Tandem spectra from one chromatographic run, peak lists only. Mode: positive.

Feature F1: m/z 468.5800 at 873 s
<peaks>
451.3521: 100
131.9983: 70
329.1688: 70
450.3044: 29
135.0533: 21
409.1470: 18
411.2748: 13
85.0572: 12
410.3637: 12
408.2889: 11
</peaks>

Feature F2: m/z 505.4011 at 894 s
<peaks>
505.4085: 100
496.7664: 98
488.3983: 56
487.3373: 39
497.4935: 36
445.3056: 25
421.0198: 17
495.2242: 13
446.7378: 12
459.5277: 11
</peaks>

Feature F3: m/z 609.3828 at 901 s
<peaks>
475.2544: 100
591.3667: 89
419.2317: 68
549.3273: 64
592.3480: 45
553.3392: 28
479.3174: 23
551.3632: 22
524.0690: 18
363.1090: 16
</peaks>

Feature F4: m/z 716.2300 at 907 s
<peaks>
355.0707: 100
237.0799: 47
341.0184: 36
429.0898: 32
359.0298: 21
281.0519: 16
371.1021: 15
299.0614: 10
285.0105: 10
223.0642: 10
</peaks>

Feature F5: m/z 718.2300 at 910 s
<peaks>
669.0034: 100
683.0688: 42
431.0002: 36
447.1184: 20
428.9747: 15
446.1888: 13
430.0535: 12
371.1319: 12
373.0837: 10
445.0036: 9
</peaks>

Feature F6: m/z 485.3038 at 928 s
<peaks>
181.0839: 100
123.0415: 82
256.2630: 67
330.1743: 65
344.1905: 64
353.1878: 61
425.1785: 60
329.1714: 60
164.9207: 54
209.0803: 52
</peaks>

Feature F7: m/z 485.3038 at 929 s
<peaks>
425.0365: 100
467.3778: 85
476.9857: 41
468.3494: 35
427.1964: 30
476.1548: 28
359.1629: 27
449.2400: 25
397.2784: 21
353.1670: 19
</peaks>

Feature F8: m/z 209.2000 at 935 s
<peaks>
191.0828: 100
149.0077: 58
182.2038: 40
167.1479: 35
139.0849: 26
152.1787: 11
192.1703: 11
113.0918: 7
151.1312: 6
153.1720: 6
</peaks>

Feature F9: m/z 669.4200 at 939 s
<peaks>
611.4862: 100
651.3596: 57
609.2646: 41
610.7524: 27
613.4173: 24
652.2221: 19
595.4094: 17
483.2277: 16
639.3943: 15
323.1934: 13
</peaks>

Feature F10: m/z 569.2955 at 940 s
<peaks>
457.1707: 100
401.1079: 19
513.2335: 15
</peaks>

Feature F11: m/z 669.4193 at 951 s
<peaks>
208.0053: 100
284.0091: 97
409.0907: 93
651.8932: 91
443.1555: 91
283.2613: 87
253.1456: 84
383.2085: 81
451.4218: 78
408.3920: 77
</peaks>

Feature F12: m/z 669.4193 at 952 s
<peaks>
651.3791: 100
611.2789: 71
660.5839: 64
609.2016: 64
652.4325: 53
584.5536: 40
633.2208: 39
539.1790: 37
624.9249: 30
650.3774: 30
</peaks>

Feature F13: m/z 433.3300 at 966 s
<peaks>
289.0727: 100
275.0874: 99
141.1329: 75
127.0977: 66
85.0975: 39
293.1117: 30
148.9996: 24
307.2174: 24
415.3308: 22
416.3298: 18
</peaks>

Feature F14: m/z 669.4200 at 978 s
<peaks>
611.3052: 100
611.9061: 10
609.5286: 8
651.3082: 8
347.3298: 6
633.4570: 4
401.3457: 4
353.2445: 3
585.2654: 2
593.3716: 2
</peaks>

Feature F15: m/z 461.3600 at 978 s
<peaks>
289.1317: 100
141.1136: 80
303.1490: 62
155.0766: 57
99.0797: 40
307.2645: 37
85.1145: 31
321.1816: 26
149.0624: 8
83.0763: 7
</peaks>

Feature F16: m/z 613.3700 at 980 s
<peaks>
501.2477: 100
500.2444: 45
557.3101: 27
445.1852: 10
444.1818: 8
499.2415: 6
556.3073: 6
613.3751: 2
</peaks>

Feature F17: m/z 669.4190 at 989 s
<peaks>
611.4547: 100
609.2496: 40
651.5034: 37
429.2232: 23
613.3240: 20
659.8919: 15
650.7729: 14
283.3458: 14
584.0770: 13
553.1958: 12
</peaks>

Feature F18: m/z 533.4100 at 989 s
<peaks>
347.1989: 100
515.3860: 80
346.2073: 59
514.4056: 35
275.1462: 34
345.2247: 33
274.1665: 27
293.1712: 26
273.1317: 22
292.1761: 20
</peaks>

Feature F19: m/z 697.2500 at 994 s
<peaks>
679.3115: 100
637.3322: 48
680.6882: 45
612.1195: 32
639.3510: 32
401.2463: 23
653.2613: 23
661.1313: 22
609.2540: 22
638.5518: 21
</peaks>

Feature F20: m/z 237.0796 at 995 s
<peaks>
219.1576: 100
179.0996: 36
177.1795: 22
209.2279: 12
201.2076: 11
218.2749: 11
191.1263: 10
220.2338: 10
152.0977: 8
123.1378: 7
</peaks>

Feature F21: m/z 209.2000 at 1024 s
<peaks>
191.0619: 100
149.0167: 74
167.0599: 51
139.1113: 30
152.1764: 22
163.1684: 13
192.2057: 8
121.1162: 8
151.1438: 6
113.1226: 4
</peaks>

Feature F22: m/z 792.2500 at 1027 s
<peaks>
743.1754: 100
505.1100: 36
757.2502: 26
742.3133: 17
503.1748: 16
431.0857: 13
504.1708: 11
429.1715: 10
447.1281: 9
521.1506: 9
</peaks>

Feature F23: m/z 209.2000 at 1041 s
<peaks>
191.0838: 100
149.0253: 81
182.1486: 68
167.1033: 57
134.9869: 10
151.1538: 9
163.1427: 8
166.1765: 8
177.2119: 7
181.1254: 7
</peaks>

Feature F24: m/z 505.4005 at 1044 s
<peaks>
497.0504: 100
487.3835: 27
403.6626: 24
488.3218: 17
405.4829: 13
447.1582: 12
445.1703: 10
446.2961: 7
448.9080: 6
346.4136: 6
</peaks>

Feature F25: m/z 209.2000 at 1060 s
<peaks>
191.1867: 100
148.9862: 76
182.2188: 60
139.0996: 41
167.1531: 40
152.1447: 19
192.1785: 15
151.1815: 9
135.0229: 6
163.1604: 5
</peaks>

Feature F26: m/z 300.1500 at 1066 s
<peaks>
300.1483: 100
283.1272: 20
282.3291: 7
240.0984: 2
241.0945: 2
225.1628: 2
242.0415: 2
215.1112: 1
264.0713: 1
237.2212: 1
</peaks>

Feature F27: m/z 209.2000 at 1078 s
<peaks>
191.0511: 100
149.0037: 64
182.1770: 47
167.0449: 39
139.0812: 29
152.1888: 20
153.0498: 12
100.0941: 12
192.1182: 10
151.1099: 10
</peaks>

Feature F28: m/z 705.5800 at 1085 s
<peaks>
184.0738: 100
185.0774: 27
186.0781: 11
</peaks>

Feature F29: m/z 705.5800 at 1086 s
<peaks>
184.0879: 100
185.0690: 28
687.5725: 11
186.0469: 9
686.5287: 4
</peaks>

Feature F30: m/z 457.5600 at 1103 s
<peaks>
121.0373: 100
122.0812: 3
439.2415: 2
</peaks>

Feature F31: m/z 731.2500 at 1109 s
<peaks>
184.0738: 100
237.0801: 48
238.0806: 18
185.0774: 14
311.0986: 2
</peaks>

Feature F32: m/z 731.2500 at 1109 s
<peaks>
682.1747: 100
184.0730: 16
681.3588: 11
237.0392: 7
238.0474: 4
185.0523: 3
</peaks>

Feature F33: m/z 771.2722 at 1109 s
<peaks>
184.0738: 100
162.9561: 77
711.4341: 27
712.4351: 16
549.4888: 12
185.0771: 6
164.1062: 5
309.1720: 5
552.3270: 5
384.9737: 5
</peaks>

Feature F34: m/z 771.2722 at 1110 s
<peaks>
711.4744: 100
712.4943: 59
753.0563: 3
587.4875: 3
184.1387: 3
</peaks>

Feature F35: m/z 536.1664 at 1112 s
<peaks>
281.0522: 100
299.0627: 59
415.0383: 48
149.0454: 42
341.0190: 16
147.0662: 16
344.9777: 14
221.0851: 13
326.9670: 12
223.0645: 10
</peaks>

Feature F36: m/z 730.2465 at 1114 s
<peaks>
681.1864: 100
184.0320: 13
237.0424: 10
680.5259: 9
</peaks>

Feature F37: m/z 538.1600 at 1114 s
<peaks>
283.0490: 100
417.0352: 97
281.0518: 85
149.0451: 71
301.0599: 60
299.0621: 53
282.0522: 42
300.0624: 24
147.0659: 23
346.9750: 22
</peaks>

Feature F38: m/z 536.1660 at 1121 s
<peaks>
281.0519: 100
299.0623: 60
149.0452: 48
415.0378: 43
147.0660: 16
344.9772: 16
341.0185: 15
326.9664: 14
221.0849: 13
359.0297: 10
</peaks>

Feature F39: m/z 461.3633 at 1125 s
<peaks>
289.0490: 100
303.1693: 82
141.0874: 80
155.1079: 59
99.1212: 42
307.1328: 38
85.1213: 38
321.1565: 25
148.9667: 9
83.0760: 8
</peaks>

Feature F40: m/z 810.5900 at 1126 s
<peaks>
184.0087: 100
185.0209: 26
793.6084: 14
186.0113: 10
648.6155: 8
780.7106: 3
752.7056: 3
792.8096: 2
</peaks>

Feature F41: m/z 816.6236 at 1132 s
<peaks>
799.7772: 100
502.3475: 47
758.6758: 28
757.5809: 22
780.5701: 22
631.7365: 21
798.9417: 19
756.4810: 16
478.4168: 15
781.5573: 12
</peaks>

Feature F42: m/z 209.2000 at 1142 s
<peaks>
191.1005: 100
149.0443: 67
167.0780: 47
182.2141: 39
139.1135: 28
153.1541: 14
192.2041: 11
99.9647: 10
151.1160: 9
163.1750: 6
</peaks>

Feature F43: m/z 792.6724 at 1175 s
<peaks>
264.2693: 100
184.0739: 34
252.2693: 11
282.2800: 11
614.6251: 4
630.6196: 3
612.6094: 3
</peaks>

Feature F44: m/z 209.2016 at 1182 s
<peaks>
191.0559: 100
149.0403: 63
167.0565: 44
182.1576: 43
139.1030: 29
192.1227: 13
151.1697: 10
166.2162: 7
163.0909: 5
173.2115: 4
</peaks>

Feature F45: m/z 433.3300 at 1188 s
<peaks>
275.0817: 100
289.1530: 88
141.0987: 75
127.0717: 61
85.0659: 40
415.2841: 28
149.0110: 26
293.1378: 22
307.1756: 20
416.2208: 19
</peaks>

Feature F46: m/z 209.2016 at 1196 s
<peaks>
191.0449: 100
149.0553: 89
182.1921: 65
167.0950: 64
139.0911: 46
153.2014: 18
192.2295: 17
166.1635: 12
151.0997: 10
135.1485: 7
</peaks>

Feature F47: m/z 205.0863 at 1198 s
<peaks>
205.0865: 100
159.1172: 19
163.1115: 17
184.0702: 16
147.0014: 14
119.9949: 13
162.0845: 11
199.7931: 10
96.9443: 9
</peaks>

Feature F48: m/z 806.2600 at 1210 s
<peaks>
237.0799: 100
239.0762: 27
238.0804: 26
311.0987: 5
163.0607: 3
313.0963: 3
223.0641: 2
312.0995: 2
</peaks>

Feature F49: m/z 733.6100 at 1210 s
<peaks>
184.0737: 100
185.0773: 23
186.0780: 10
</peaks>

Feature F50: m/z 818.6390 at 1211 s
<peaks>
760.6043: 100
504.3798: 14
801.6902: 13
759.6132: 12
478.4273: 11
783.5195: 8
800.7892: 8
782.5360: 6
184.0497: 4
638.7347: 3
</peaks>

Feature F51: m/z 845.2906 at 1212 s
<peaks>
504.3752: 100
784.5171: 76
760.6533: 61
478.4051: 51
774.6215: 48
785.5238: 35
505.3576: 32
588.3518: 20
506.3530: 14
587.3514: 13
</peaks>

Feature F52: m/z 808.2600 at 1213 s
<peaks>
237.0799: 100
239.0764: 68
238.0807: 46
240.0774: 14
146.9820: 6
313.0955: 6
241.0739: 5
184.0740: 5
625.5155: 4
311.0994: 4
</peaks>

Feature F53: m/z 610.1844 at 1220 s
<peaks>
355.0710: 100
221.0851: 32
285.0107: 22
281.0522: 21
400.9858: 17
149.0454: 14
299.0626: 13
266.9998: 11
415.0382: 10
239.0958: 8
</peaks>

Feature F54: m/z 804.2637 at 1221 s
<peaks>
755.2601: 100
237.0455: 18
754.6214: 10
533.0869: 3
745.6177: 2
311.0396: 2
</peaks>

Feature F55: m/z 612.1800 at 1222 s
<peaks>
357.0686: 100
355.0706: 60
356.0715: 38
221.0849: 36
149.0451: 19
402.9833: 19
285.0106: 19
281.0520: 19
223.0813: 17
283.0490: 14
</peaks>

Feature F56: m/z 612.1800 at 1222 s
<peaks>
357.0924: 100
355.1010: 58
356.1215: 38
579.1789: 8
373.1475: 7
595.2157: 7
221.0763: 5
371.1911: 4
281.0522: 4
223.0866: 3
</peaks>

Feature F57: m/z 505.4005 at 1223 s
<peaks>
446.2759: 100
282.2482: 18
434.7397: 18
466.2325: 18
203.0529: 17
280.0163: 16
114.9839: 15
241.2217: 14
109.0997: 14
98.0051: 14
</peaks>

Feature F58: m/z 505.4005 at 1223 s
<peaks>
496.8570: 100
487.4347: 64
497.4901: 35
488.3533: 27
446.2778: 23
447.4032: 22
445.3999: 21
393.3789: 5
475.6945: 5
371.3516: 4
</peaks>

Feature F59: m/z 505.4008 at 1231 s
<peaks>
447.2879: 100
163.0152: 26
250.0485: 17
299.1419: 16
347.4184: 16
384.0930: 16
384.1519: 15
495.9883: 15
431.7547: 15
145.9171: 15
</peaks>

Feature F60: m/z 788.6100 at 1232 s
<peaks>
184.0495: 100
185.0406: 25
788.6076: 16
186.0696: 10
771.7542: 5
</peaks>

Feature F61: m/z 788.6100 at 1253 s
<peaks>
184.0505: 100
185.0370: 26
771.6267: 14
186.0349: 9
770.7000: 4
712.6964: 2
730.7542: 2
506.3701: 2
729.6438: 2
521.4800: 2
</peaks>

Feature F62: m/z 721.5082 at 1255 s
<peaks>
703.3876: 100
663.3996: 80
685.4481: 67
704.5844: 54
283.2556: 52
636.4272: 41
551.6886: 40
694.8197: 27
601.4320: 27
505.3969: 26
</peaks>

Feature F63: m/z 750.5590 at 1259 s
<peaks>
184.0563: 100
663.4081: 30
185.0382: 27
625.5792: 13
186.0687: 9
626.4939: 8
732.5073: 6
515.1734: 5
496.4669: 5
715.7745: 4
</peaks>

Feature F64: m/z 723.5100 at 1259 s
<peaks>
664.5829: 100
663.4924: 72
705.5097: 37
706.5684: 34
599.5836: 26
607.4722: 6
625.7203: 4
638.2065: 3
635.4607: 3
686.9595: 3
</peaks>

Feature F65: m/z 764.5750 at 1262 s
<peaks>
102.1278: 100
184.0738: 12
746.4235: 3
185.0773: 3
</peaks>

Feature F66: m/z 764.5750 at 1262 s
<peaks>
746.4506: 100
663.4890: 86
747.4456: 74
184.0326: 50
378.3065: 47
583.6192: 45
745.5912: 42
584.6320: 35
387.2286: 33
679.2607: 32
</peaks>

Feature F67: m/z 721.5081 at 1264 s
<peaks>
184.2364: 100
703.3872: 79
211.0163: 47
663.5319: 41
571.3522: 33
704.1334: 29
283.3436: 28
662.5258: 26
501.2484: 25
395.0477: 24
</peaks>

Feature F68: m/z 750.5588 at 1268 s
<peaks>
184.0737: 100
185.0778: 17
551.3203: 5
146.9804: 4
278.7920: 4
516.0620: 4
269.7251: 4
318.6959: 4
410.4196: 4
204.2624: 4
</peaks>

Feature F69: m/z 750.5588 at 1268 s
<peaks>
184.0298: 100
732.5670: 56
625.5377: 37
691.5427: 33
692.6288: 28
733.6400: 26
626.5784: 25
663.5096: 23
185.0840: 23
690.6048: 19
</peaks>

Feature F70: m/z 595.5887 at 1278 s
<peaks>
537.4676: 100
577.4090: 6
578.4346: 4
535.4387: 3
586.2006: 3
</peaks>

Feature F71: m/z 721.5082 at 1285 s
<peaks>
721.5012: 100
184.0339: 87
703.3949: 12
185.0392: 11
663.3179: 9
661.2827: 7
704.3020: 5
636.6071: 4
633.1986: 3
678.9284: 3
</peaks>

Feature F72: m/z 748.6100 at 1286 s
<peaks>
183.9958: 100
184.9988: 19
186.0778: 3
</peaks>

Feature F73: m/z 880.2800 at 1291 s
<peaks>
237.0801: 100
238.0807: 26
239.0766: 23
311.0989: 6
163.0609: 5
223.0645: 4
207.0694: 3
313.0963: 3
312.0999: 2
</peaks>

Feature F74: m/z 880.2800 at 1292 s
<peaks>
831.2938: 100
830.5038: 17
237.1342: 11
239.0551: 3
238.0832: 3
609.2248: 3
</peaks>

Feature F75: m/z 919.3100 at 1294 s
<peaks>
860.6409: 100
834.6765: 84
861.7006: 83
859.5153: 52
901.7452: 50
818.6728: 43
833.7112: 40
866.6322: 25
310.3737: 25
855.5314: 23
</peaks>

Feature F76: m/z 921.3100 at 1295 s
<peaks>
861.7267: 100
903.6519: 78
860.6772: 69
621.6761: 44
863.6251: 40
862.6537: 39
904.7505: 36
835.8182: 34
902.7026: 28
311.3055: 25
</peaks>

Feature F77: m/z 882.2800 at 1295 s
<peaks>
237.0800: 100
239.0766: 54
238.0806: 43
240.0771: 11
163.0608: 5
311.0986: 4
313.0963: 4
223.0653: 3
241.0719: 3
312.0994: 2
</peaks>

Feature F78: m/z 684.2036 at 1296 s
<peaks>
341.0187: 100
359.0295: 61
355.0708: 59
221.0849: 42
429.0898: 36
149.0453: 24
225.0435: 23
281.0520: 17
285.0105: 16
400.9854: 15
</peaks>

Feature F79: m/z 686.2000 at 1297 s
<peaks>
341.0185: 100
343.0163: 98
361.0266: 70
357.0686: 67
221.0848: 67
355.0706: 59
359.0297: 57
149.0452: 51
431.0876: 49
342.0189: 47
</peaks>

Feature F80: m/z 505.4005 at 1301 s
<peaks>
497.1030: 100
487.3470: 47
447.1799: 19
488.3129: 16
445.0816: 12
419.9460: 8
421.0437: 6
331.2761: 5
469.3062: 5
461.1911: 5
</peaks>

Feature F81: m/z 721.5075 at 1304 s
<peaks>
184.0735: 100
336.7692: 11
483.0416: 10
598.3477: 9
311.9705: 9
307.0152: 9
217.2426: 9
311.9955: 8
</peaks>

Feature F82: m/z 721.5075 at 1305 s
<peaks>
703.5522: 100
661.3547: 54
184.0061: 39
704.5648: 34
591.3740: 30
663.8871: 27
636.7695: 26
702.8455: 20
639.4988: 18
633.6434: 17
</peaks>

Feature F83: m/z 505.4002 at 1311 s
<peaks>
496.8618: 100
487.2973: 39
447.3330: 39
497.4648: 25
488.2734: 19
445.3582: 16
446.3579: 11
414.0673: 5
283.0802: 4
470.4271: 4
</peaks>

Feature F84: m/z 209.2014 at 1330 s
<peaks>
191.0629: 100
149.0187: 75
182.2151: 64
167.0746: 46
139.0833: 38
192.2203: 23
153.1841: 21
124.1435: 15
151.0838: 9
163.1334: 9
</peaks>

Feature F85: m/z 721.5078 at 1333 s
<peaks>
184.0737: 100
649.2854: 44
251.1669: 39
345.1484: 36
102.9980: 36
116.1229: 34
324.9604: 33
266.1947: 33
116.8608: 33
346.4117: 32
</peaks>

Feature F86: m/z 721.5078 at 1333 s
<peaks>
703.7318: 100
661.4747: 96
702.9861: 86
704.5629: 76
663.3953: 71
636.4819: 32
685.5273: 30
647.3757: 29
591.4845: 29
635.8680: 28
</peaks>

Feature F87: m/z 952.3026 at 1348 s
<peaks>
903.1998: 100
237.0990: 14
902.2575: 11
681.1329: 6
607.1187: 3
311.0692: 2
</peaks>

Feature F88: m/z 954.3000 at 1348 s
<peaks>
237.0801: 100
238.0807: 26
239.0767: 20
311.0988: 6
223.0645: 5
163.0610: 4
207.0694: 3
312.1003: 3
313.0965: 2
</peaks>

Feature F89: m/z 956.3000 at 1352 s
<peaks>
237.0802: 100
239.0766: 48
238.0809: 41
240.0782: 8
163.0612: 6
223.0649: 5
313.0960: 4
311.0992: 3
207.0697: 3
224.0638: 3
</peaks>

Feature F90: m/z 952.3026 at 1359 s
<peaks>
903.2387: 100
237.0253: 12
901.7656: 4
681.2180: 4
311.1233: 2
</peaks>

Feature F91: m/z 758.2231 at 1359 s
<peaks>
281.0521: 100
341.0189: 73
299.0626: 61
149.0454: 57
415.0382: 50
221.0851: 47
359.0298: 46
355.0710: 39
225.0437: 26
147.0662: 19
</peaks>

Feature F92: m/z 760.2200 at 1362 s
<peaks>
281.0517: 100
149.0452: 91
184.0738: 85
341.0187: 79
299.0623: 68
221.0847: 60
282.0523: 46
283.0491: 45
343.0166: 44
417.0361: 41
</peaks>

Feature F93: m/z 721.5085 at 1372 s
<peaks>
703.6099: 100
685.4049: 88
661.5804: 83
704.5031: 66
702.9483: 62
663.3698: 51
636.4525: 42
645.3824: 37
660.7812: 29
591.3531: 24
</peaks>

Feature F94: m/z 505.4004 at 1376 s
<peaks>
496.8480: 100
407.2722: 58
497.4786: 34
487.3782: 33
488.4170: 26
461.3027: 15
447.2772: 15
445.1948: 11
417.1805: 11
408.2538: 11
</peaks>

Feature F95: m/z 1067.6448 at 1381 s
<peaks>
955.5203: 100
899.4582: 95
843.3961: 74
1011.5842: 17
787.3309: 15
</peaks>

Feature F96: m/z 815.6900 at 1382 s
<peaks>
184.0446: 100
797.7413: 27
185.0131: 25
186.0454: 9
796.7496: 4
</peaks>

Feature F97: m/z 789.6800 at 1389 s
<peaks>
184.0576: 100
771.7095: 26
185.0263: 26
186.0339: 10
733.3490: 6
</peaks>

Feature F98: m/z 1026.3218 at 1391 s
<peaks>
977.2919: 100
976.6628: 29
237.0586: 11
755.1602: 6
681.1857: 3
311.0800: 2
</peaks>

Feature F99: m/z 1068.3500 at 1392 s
<peaks>
1012.6812: 100
956.7236: 14
1011.6780: 8
787.5150: 2
</peaks>

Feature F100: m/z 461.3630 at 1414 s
<peaks>
289.1047: 100
303.1012: 85
141.1125: 79
155.1631: 56
99.1079: 46
85.1137: 41
307.1710: 40
321.1844: 30
452.8516: 11
443.2911: 10
</peaks>

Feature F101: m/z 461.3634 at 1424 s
<peaks>
289.1047: 100
303.1726: 74
141.1312: 69
155.1407: 58
99.0940: 41
85.1156: 33
307.2670: 31
321.2107: 26
443.3955: 10
113.1023: 8
</peaks>

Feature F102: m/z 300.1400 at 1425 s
<peaks>
283.1250: 100
282.2483: 75
240.2674: 24
241.0588: 22
258.2862: 10
168.1931: 10
154.1105: 9
211.9519: 8
265.3230: 7
254.2813: 7
</peaks>

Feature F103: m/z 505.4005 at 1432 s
<peaks>
496.8068: 100
497.4357: 52
487.4041: 45
488.2880: 26
447.2253: 16
445.2813: 15
407.1498: 10
469.2043: 8
448.1544: 8
459.3126: 8
</peaks>

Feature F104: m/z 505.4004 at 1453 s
<peaks>
505.4069: 100
496.9983: 97
487.5621: 40
407.3590: 33
447.2700: 14
488.4482: 13
445.4484: 9
431.4323: 7
408.2894: 6
469.3579: 6
</peaks>

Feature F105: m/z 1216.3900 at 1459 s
<peaks>
1198.9774: 100
1198.0249: 77
1181.1809: 70
1131.2028: 56
1098.2332: 53
1158.3879: 49
1156.3076: 40
1115.0490: 38
867.7505: 36
1071.9430: 32
</peaks>

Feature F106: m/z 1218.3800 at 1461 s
<peaks>
1158.0515: 100
892.5352: 53
1160.0630: 51
1160.8827: 48
1176.9803: 37
1068.7228: 36
1170.9641: 25
1149.4911: 25
924.5750: 25
1135.8958: 22
</peaks>

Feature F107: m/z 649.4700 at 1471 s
<peaks>
649.4672: 100
442.2968: 19
441.2932: 8
592.4022: 6
443.2997: 5
348.1818: 5
347.1786: 5
593.4056: 3
386.2341: 2
404.2445: 2
</peaks>

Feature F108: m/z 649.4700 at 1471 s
<peaks>
442.3849: 100
441.4265: 48
592.5215: 37
386.3705: 8
591.6533: 6
443.3944: 6
385.3582: 6
347.4243: 4
348.3720: 4
593.5121: 3
</peaks>

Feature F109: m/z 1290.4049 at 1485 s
<peaks>
1205.9370: 100
1243.8616: 97
1236.7694: 92
1163.8250: 72
1255.8000: 68
630.1575: 60
964.5006: 52
1131.7251: 51
1142.0587: 50
1117.6381: 39
</peaks>

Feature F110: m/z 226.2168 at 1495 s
<peaks>
100.1224: 100
166.0914: 80
167.1536: 73
226.2192: 70
141.0981: 55
168.1686: 41
208.2112: 35
150.1105: 13
209.1857: 13
140.1733: 12
</peaks>

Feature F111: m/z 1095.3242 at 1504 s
<peaks>
1078.4551: 100
1077.5798: 34
1011.5373: 32
1079.7894: 27
1090.9891: 17
1075.1942: 16
1038.8961: 14
1060.8372: 13
963.7606: 10
1048.7982: 8
</peaks>

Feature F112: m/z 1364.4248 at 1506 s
<peaks>
1322.2864: 100
1031.6532: 92
1137.0950: 77
1308.0640: 76
1348.2734: 68
1307.4526: 63
1299.2224: 54
1054.9031: 53
1327.7554: 50
516.5118: 45
</peaks>

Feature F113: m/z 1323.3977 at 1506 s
<peaks>
237.0801: 100
238.0805: 18
223.0641: 12
207.0697: 8
239.0784: 7
163.0606: 6
281.0517: 5
360.0019: 4
642.4882: 3
651.0142: 3
</peaks>

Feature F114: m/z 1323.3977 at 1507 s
<peaks>
237.0798: 100
238.0803: 17
223.0644: 11
207.0674: 6
163.0607: 4
1253.4812: 3
681.2163: 3
231.1796: 3
403.7983: 3
1225.6423: 3
</peaks>

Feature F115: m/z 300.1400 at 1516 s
<peaks>
283.1210: 100
282.2511: 48
240.0292: 25
245.2930: 25
254.1423: 18
253.0223: 16
212.1314: 14
215.0354: 14
188.1976: 13
208.0390: 12
</peaks>

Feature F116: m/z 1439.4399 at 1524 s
<peaks>
1354.1448: 100
1333.7278: 51
1289.1053: 49
1385.6075: 41
1154.8434: 38
1396.4053: 32
1379.2883: 29
1421.3113: 27
1400.7955: 27
1293.1237: 26
</peaks>

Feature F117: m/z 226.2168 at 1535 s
<peaks>
100.1180: 100
86.1100: 98
166.0826: 81
167.1464: 60
141.1215: 52
208.1683: 29
123.0998: 18
209.2120: 10
150.0855: 9
140.1526: 8
</peaks>

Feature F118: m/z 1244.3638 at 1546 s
<peaks>
1227.0988: 100
1228.0699: 53
1209.1169: 44
1209.9854: 27
1106.0088: 24
1127.7242: 20
1210.9714: 19
1160.0453: 19
1214.9497: 17
1190.2263: 16
</peaks>

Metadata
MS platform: LTQ Velos ETD
Study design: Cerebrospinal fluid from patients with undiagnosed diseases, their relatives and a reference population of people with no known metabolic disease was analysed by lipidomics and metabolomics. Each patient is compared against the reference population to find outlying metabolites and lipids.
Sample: method: LC-MS/MS lipidomics, positive mode; run type: pooled QC
Dataset: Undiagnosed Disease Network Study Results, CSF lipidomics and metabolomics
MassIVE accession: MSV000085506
